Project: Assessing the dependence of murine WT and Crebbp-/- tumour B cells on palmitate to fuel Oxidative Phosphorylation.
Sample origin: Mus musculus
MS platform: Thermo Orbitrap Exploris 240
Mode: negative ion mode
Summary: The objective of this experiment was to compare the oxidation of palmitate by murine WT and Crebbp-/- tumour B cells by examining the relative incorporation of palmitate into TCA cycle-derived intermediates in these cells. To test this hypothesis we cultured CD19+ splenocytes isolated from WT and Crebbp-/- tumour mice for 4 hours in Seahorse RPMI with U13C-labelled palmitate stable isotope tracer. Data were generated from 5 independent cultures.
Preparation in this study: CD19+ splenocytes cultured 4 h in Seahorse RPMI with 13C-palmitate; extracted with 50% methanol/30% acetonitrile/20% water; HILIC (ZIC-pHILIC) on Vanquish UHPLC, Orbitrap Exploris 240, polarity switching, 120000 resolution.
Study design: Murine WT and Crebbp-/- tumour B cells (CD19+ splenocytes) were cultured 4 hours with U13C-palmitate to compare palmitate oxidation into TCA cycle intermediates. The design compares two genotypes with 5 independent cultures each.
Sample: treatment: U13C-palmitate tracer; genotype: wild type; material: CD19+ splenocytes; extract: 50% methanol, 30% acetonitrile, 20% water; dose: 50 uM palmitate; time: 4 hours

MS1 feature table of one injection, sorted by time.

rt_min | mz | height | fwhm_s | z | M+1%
8.17 | 204.010 | 5.4e4 | 15 | - | -
8.17 | 121.041 | 5.3e4 | 46 | - | -
8.17 | 478.122 | 4.1e4 | 11 | - | -
8.17 | 133.052 | 3.9e4 | 28 | - | -
8.17 | 359.045 | 3.9e4 | 8 | - | -
8.17 | 590.203 | 3.6e4 | 22 | - | -
8.19 | 128.035 | 5.2e5 | 13 | - | -
8.19 | 316.084 | 3.5e5 | 9 | - | -
8.19 | 361.147 | 1.5e5 | 11 | 1 | 38
8.19 | 188.963 | 8.8e4 | 10 | - | -
8.19 | 280.020 | 7.2e4 | 9 | - | -
8.19 | 342.079 | 6.4e4 | 10 | - | -
8.19 | 332.049 | 6.0e4 | 9 | - | -
8.19 | 105.066 | 5.8e4 | 13 | - | -
8.19 | 132.049 | 5.7e4 | 11 | - | -
8.19 | 191.056 | 4.9e4 | 34 | - | -
8.19 | 532.189 | 4.3e4 | 8 | - | -
8.19 | 440.051 | 4.3e4 | 7 | - | -
8.19 | 201.981 | 4.1e4 | 6 | - | -
8.19 | 148.056 | 4.0e4 | 8 | - | -
8.19 | 205.013 | 3.6e4 | 11 | - | -
8.20 | 102.056 | 4.5e5 | 15 | - | -
8.20 | 74.025 | 4.4e5 | 13 | - | -
8.20 | 319.094 | 4.2e5 | 9 | - | -
8.20 | 359.140 | 4.1e5 | 10 | - | -
8.20 | 104.035 | 3.6e5 | 12 | - | -
8.20 | 103.999 | 3.1e5 | 147 | - | -
8.20 | 339.069 | 1.7e5 | 11 | - | -
8.20 | 333.053 | 1.4e5 | 10 | - | -
8.20 | 331.046 | 1.4e5 | 9 | - | -
8.20 | 169.031 | 1.4e5 | 14 | - | -
8.20 | 528.175 | 1.3e5 | 10 | - | -
8.20 | 104.063 | 1.1e5 | 9 | - | -
8.20 | 334.056 | 9.9e4 | 9 | - | -
8.20 | 530.182 | 9.2e4 | 9 | - | -
8.20 | 172.041 | 9.0e4 | 15 | - | -
8.20 | 529.179 | 8.5e4 | 10 | - | -
8.20 | 343.994 | 7.6e4 | 7 | - | -
8.20 | 531.186 | 6.6e4 | 8 | - | -
8.20 | 250.020 | 5.5e4 | 14 | - | -
